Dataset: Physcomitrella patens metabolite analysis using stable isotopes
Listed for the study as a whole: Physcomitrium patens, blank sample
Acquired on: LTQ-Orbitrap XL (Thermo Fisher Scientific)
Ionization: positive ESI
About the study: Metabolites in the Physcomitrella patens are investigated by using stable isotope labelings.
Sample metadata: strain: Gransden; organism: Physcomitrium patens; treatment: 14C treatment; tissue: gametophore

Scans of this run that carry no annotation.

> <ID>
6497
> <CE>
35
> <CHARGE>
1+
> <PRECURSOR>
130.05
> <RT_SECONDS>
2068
mz RelativeIntensity
83.98 999
//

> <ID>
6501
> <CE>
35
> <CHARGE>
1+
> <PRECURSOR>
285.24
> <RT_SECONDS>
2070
mz RelativeIntensity
129.97 999
203.22 184
211.46 87
212.17 304
229.26 56
243.18 88
257.15 79
267.08 418
268.26 96
269.10 112
//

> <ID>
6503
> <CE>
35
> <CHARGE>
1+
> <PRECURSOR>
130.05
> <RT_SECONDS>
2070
mz RelativeIntensity
83.98 999
//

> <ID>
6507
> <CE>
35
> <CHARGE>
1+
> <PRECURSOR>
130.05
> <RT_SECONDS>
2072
mz RelativeIntensity
83.98 999
//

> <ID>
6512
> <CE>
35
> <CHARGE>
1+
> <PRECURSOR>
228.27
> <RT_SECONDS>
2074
mz RelativeIntensity
71.08 46
85.13 24
174.99 41
186.20 24
186.95 53
193.22 69
210.12 58
211.14 104
212.16 32
228.32 999
//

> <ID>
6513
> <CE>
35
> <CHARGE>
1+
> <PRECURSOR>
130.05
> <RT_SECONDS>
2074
mz RelativeIntensity
84.02 999
//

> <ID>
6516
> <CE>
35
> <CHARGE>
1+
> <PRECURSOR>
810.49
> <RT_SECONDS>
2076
mz RelativeIntensity
383.19 40
637.45 228
669.42 999
778.24 724
//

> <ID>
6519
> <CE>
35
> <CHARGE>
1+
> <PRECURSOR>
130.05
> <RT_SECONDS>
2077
mz RelativeIntensity
83.97 999
//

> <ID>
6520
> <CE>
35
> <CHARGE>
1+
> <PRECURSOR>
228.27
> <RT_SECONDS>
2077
mz RelativeIntensity
173.13 134
183.16 145
185.13 173
187.10 190
188.07 104
193.04 150
194.24 177
201.26 185
211.08 999
212.07 111
//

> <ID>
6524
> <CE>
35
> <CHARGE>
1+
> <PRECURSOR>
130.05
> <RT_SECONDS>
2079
mz RelativeIntensity
83.97 999
85.06 266
110.09 72
111.05 83
//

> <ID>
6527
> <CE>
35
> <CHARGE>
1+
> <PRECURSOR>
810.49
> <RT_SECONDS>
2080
mz RelativeIntensity
383.37 55
637.47 305
668.88 218
669.48 999
778.22 842
//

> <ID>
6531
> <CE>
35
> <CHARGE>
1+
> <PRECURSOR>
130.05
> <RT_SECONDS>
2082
mz RelativeIntensity
83.97 999
//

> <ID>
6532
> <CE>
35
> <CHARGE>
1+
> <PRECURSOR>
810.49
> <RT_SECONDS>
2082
mz RelativeIntensity
637.29 254
669.39 999
778.18 677
//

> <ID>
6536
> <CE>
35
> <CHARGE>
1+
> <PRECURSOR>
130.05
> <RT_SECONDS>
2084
mz RelativeIntensity
83.97 999
84.99 244
109.96 57
110.90 99
//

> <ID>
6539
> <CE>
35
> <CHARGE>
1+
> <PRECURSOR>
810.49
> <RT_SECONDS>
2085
mz RelativeIntensity
637.42 232
668.88 108
669.49 999
778.22 749
//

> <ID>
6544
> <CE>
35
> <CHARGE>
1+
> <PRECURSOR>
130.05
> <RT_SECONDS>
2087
mz RelativeIntensity
83.98 999
//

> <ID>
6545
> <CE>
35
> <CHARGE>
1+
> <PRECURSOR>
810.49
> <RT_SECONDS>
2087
mz RelativeIntensity
637.38 244
669.45 999
778.35 684
//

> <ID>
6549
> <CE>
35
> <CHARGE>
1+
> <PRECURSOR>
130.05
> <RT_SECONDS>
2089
mz RelativeIntensity
84.00 999
//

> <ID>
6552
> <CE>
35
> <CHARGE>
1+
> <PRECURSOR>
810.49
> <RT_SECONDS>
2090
mz RelativeIntensity
637.42 234
669.35 999
778.36 600
//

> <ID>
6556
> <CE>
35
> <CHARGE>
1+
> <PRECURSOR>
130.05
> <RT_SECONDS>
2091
mz RelativeIntensity
83.97 999
//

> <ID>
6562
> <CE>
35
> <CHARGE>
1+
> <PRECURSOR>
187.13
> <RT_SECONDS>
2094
mz RelativeIntensity
89.13 79
89.98 999
107.10 55
119.05 105
133.14 86
143.19 62
147.17 140
161.15 121
168.45 70
171.18 314
//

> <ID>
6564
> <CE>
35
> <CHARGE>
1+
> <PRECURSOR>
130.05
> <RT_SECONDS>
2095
mz RelativeIntensity
83.99 999
102.02 42
//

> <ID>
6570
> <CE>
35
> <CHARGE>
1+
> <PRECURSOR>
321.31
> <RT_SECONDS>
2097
mz RelativeIntensity
285.30 475
303.29 999
//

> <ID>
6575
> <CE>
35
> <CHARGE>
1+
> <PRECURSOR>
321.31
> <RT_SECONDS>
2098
mz RelativeIntensity
284.46 50
285.44 477
302.59 92
303.31 999
//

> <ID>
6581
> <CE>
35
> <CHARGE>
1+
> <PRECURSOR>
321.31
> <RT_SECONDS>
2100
mz RelativeIntensity
284.31 76
285.33 466
302.27 151
303.33 999
//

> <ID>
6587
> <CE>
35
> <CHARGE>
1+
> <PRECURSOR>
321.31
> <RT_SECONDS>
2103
mz RelativeIntensity
285.32 446
303.27 999
//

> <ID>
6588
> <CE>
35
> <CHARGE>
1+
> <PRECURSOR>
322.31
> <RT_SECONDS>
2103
mz RelativeIntensity
286.31 374
304.32 999
322.37 48
//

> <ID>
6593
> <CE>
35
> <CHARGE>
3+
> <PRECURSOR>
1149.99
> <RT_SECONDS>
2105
mz RelativeIntensity
1139.34 250
1229.56 199
1394.30 127
1451.99 169
1486.43 138
1487.24 226
1494.25 288
1494.92 294
1495.59 999
1496.44 625
//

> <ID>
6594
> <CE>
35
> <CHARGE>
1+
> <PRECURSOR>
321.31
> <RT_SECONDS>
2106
mz RelativeIntensity
285.28 435
303.27 999
//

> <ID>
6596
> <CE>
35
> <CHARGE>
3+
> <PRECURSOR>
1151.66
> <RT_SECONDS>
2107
mz RelativeIntensity
1030.19 177
1087.37 171
1228.96 205
1229.99 222
1487.02 189
1493.19 665
1494.52 999
1495.56 968
1496.34 574
1497.08 454
//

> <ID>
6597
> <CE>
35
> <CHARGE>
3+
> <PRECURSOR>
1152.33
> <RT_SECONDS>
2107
mz RelativeIntensity
1087.43 156
1088.40 145
1139.97 153
1394.56 169
1452.69 225
1487.26 321
1494.72 165
1495.66 999
1496.39 625
1497.09 533
//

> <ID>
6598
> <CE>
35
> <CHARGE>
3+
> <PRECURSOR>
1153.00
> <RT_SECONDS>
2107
mz RelativeIntensity
1088.35 126
1123.92 94
1140.55 156
1230.41 109
1454.13 117
1487.62 129
1488.63 204
1495.80 274
1496.93 999
1498.04 388
//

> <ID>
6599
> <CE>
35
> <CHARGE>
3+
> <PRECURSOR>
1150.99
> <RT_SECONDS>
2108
mz RelativeIntensity
1138.48 280
1228.26 161
1229.13 206
1285.33 157
1450.67 156
1485.48 315
1486.27 165
1493.64 764
1494.33 725
1495.12 999
//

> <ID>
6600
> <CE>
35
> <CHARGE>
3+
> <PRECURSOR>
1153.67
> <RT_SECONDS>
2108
mz RelativeIntensity
1088.98 181
1141.01 272
1231.53 202
1454.23 249
1488.11 309
1488.92 192
1489.60 233
1496.97 999
1497.80 696
1498.49 934
//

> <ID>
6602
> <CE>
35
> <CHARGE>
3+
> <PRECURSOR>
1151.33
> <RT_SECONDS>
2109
mz RelativeIntensity
1029.86 257
1086.37 221
1451.52 239
1492.44 394
1493.42 638
1494.20 539
1495.05 999
1495.82 526
1496.45 507
1497.24 288
//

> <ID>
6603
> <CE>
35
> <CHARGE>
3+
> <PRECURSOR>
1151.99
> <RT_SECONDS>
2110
mz RelativeIntensity
1087.41 170
1139.74 169
1229.70 141
1393.48 131
1452.56 181
1486.57 245
1487.55 225
1494.62 403
1495.60 999
1496.51 575
//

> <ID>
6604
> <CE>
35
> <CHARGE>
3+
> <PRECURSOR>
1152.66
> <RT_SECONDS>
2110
mz RelativeIntensity
1088.07 135
1139.75 156
1229.74 151
1394.85 131
1452.82 220
1487.72 257
1494.96 189
1495.71 458
1496.34 496
1497.16 999
//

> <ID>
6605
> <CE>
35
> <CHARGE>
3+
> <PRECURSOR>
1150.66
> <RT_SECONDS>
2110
mz RelativeIntensity
1086.38 106
1228.01 176
1392.18 124
1450.11 118
1484.08 98
1484.90 116
1485.50 123
1492.81 264
1493.42 310
1494.26 999
//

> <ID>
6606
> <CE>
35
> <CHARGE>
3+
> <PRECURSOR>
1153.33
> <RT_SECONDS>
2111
mz RelativeIntensity
1140.69 244
1230.75 151
1395.81 209
1453.88 181
1487.78 290
1489.13 248
1495.78 311
1496.69 699
1497.32 628
1498.21 999
//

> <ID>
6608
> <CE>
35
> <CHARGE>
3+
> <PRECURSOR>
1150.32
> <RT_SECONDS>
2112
mz RelativeIntensity
1086.49 220
1087.41 209
1230.77 211
1487.51 270
1493.50 393
1494.57 867
1495.36 545
1496.21 999
1497.26 792
1498.19 434
//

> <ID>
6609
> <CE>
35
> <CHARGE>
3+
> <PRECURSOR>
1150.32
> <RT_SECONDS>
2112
mz RelativeIntensity
1139.13 154
1229.19 95
1393.43 97
1451.61 114
1452.37 103
1486.13 169
1487.06 183
1494.09 276
1494.75 179
1495.76 999
//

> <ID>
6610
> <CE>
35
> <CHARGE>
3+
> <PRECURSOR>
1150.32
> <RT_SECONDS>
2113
mz RelativeIntensity
1085.83 137
1138.39 133
1228.30 99
1450.63 111
1484.54 108
1485.61 233
1486.60 100
1493.44 501
1494.51 999
1495.46 183
//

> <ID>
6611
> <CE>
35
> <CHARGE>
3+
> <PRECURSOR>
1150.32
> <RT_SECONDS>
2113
mz RelativeIntensity
1088.68 136
1140.19 154
1229.54 136
1230.72 187
1396.25 125
1487.46 248
1488.43 228
1496.12 563
1497.08 999
1498.01 378
//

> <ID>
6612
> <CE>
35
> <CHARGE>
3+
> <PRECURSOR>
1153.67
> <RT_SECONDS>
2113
mz RelativeIntensity
1231.55 158
1396.58 150
1454.14 229
1455.26 156
1487.74 162
1488.77 279
1489.66 241
1496.87 360
1497.62 999
1498.63 915
//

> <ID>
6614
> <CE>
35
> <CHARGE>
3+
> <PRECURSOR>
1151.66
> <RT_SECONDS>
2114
mz RelativeIntensity
1030.34 215
1086.35 222
1451.36 232
1452.38 208
1493.33 428
1494.22 768
1495.23 999
1495.94 458
1496.58 630
1497.50 346
//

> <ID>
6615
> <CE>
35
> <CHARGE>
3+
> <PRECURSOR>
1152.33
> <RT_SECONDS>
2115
mz RelativeIntensity
1139.70 210
1229.73 147
1230.51 138
1451.62 142
1452.53 164
1486.70 194
1488.04 159
1494.58 215
1495.58 731
1496.67 999
//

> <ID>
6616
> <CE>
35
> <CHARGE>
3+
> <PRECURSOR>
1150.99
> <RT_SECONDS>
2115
mz RelativeIntensity
1085.62 186
1138.64 197
1228.48 230
1449.96 173
1451.11 193
1485.04 166
1485.85 206
1493.75 839
1494.36 319
1495.08 999
//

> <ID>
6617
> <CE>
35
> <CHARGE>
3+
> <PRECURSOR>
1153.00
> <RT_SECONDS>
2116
mz RelativeIntensity
1140.40 274
1230.96 177
1395.64 139
1453.18 168
1487.87 279
1488.67 231
1495.82 570
1496.45 219
1497.12 999
1498.06 595
//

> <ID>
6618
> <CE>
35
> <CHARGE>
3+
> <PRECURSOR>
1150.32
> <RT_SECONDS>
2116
mz RelativeIntensity
1085.27 252
1137.90 349
1227.34 357
1228.46 304
1449.82 282
1484.47 259
1492.35 555
1493.20 964
1493.86 999
1494.52 650
//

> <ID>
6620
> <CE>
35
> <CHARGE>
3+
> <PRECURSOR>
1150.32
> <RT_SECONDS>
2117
mz RelativeIntensity
1086.91 223
1229.93 249
1451.65 228
1487.72 197
1493.64 346
1494.36 388
1495.10 930
1496.05 999
1496.97 799
1498.10 475
//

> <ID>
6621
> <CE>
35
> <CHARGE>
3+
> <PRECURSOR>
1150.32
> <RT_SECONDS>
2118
mz RelativeIntensity
1138.66 167
1228.49 170
1450.54 177
1451.66 201
1485.38 219
1486.19 162
1492.87 163
1494.11 746
1495.05 999
1495.92 310
//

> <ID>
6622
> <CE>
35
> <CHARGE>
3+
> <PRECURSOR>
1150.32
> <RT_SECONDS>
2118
mz RelativeIntensity
1137.92 209
1170.90 160
1227.62 185
1449.61 211
1450.85 181
1484.70 258
1485.58 176
1493.17 488
1493.93 999
1494.99 637
//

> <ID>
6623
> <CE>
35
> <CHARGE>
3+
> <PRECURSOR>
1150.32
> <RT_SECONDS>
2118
mz RelativeIntensity
1140.35 214
1231.86 154
1453.15 229
1453.93 154
1486.88 167
1488.03 266
1495.58 283
1496.59 999
1497.29 560
1497.97 433
//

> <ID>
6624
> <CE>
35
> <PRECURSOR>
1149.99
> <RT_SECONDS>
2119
mz RelativeIntensity
979.73 603
993.45 636
1028.72 950
1029.33 518
1084.35 599
1085.27 999
1086.25 794
1121.05 688
1131.62 512
1137.52 705
//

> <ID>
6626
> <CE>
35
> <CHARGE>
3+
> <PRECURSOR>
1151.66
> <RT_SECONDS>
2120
mz RelativeIntensity
1086.88 241
1087.82 188
1228.25 193
1492.65 303
1493.60 676
1494.58 925
1495.49 999
1496.29 713
1497.14 505
1498.07 230
//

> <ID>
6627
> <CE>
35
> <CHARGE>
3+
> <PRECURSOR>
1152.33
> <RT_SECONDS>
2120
mz RelativeIntensity
1029.69 99
1139.75 180
1229.38 123
1230.35 147
1452.50 168
1486.79 227
1487.75 100
1494.42 111
1495.48 799
1496.57 999
//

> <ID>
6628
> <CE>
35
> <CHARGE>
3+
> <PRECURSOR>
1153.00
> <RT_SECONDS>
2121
mz RelativeIntensity
1140.32 217
1230.82 156
1453.60 239
1487.79 221
1488.76 172
1495.09 169
1496.07 624
1496.80 443
1497.55 999
1498.53 164
//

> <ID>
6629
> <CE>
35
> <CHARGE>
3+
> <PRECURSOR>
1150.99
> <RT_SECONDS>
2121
mz RelativeIntensity
1029.63 114
1085.92 103
1138.39 119
1228.24 164
1392.98 103
1450.25 99
1485.60 170
1493.06 159
1493.71 146
1494.62 999
//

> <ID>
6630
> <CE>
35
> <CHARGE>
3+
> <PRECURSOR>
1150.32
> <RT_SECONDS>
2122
mz RelativeIntensity
978.93 162
1227.04 159
1228.07 345
1392.51 175
1449.80 199
1484.74 182
1492.20 316
1493.12 999
1493.82 580
1494.46 555
//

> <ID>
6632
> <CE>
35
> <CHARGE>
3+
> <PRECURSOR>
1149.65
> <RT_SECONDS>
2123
mz RelativeIntensity
1086.39 160
1087.30 168
1229.26 157
1452.30 249
1493.01 350
1493.87 659
1495.01 999
1496.12 842
1497.04 491
1497.99 204
//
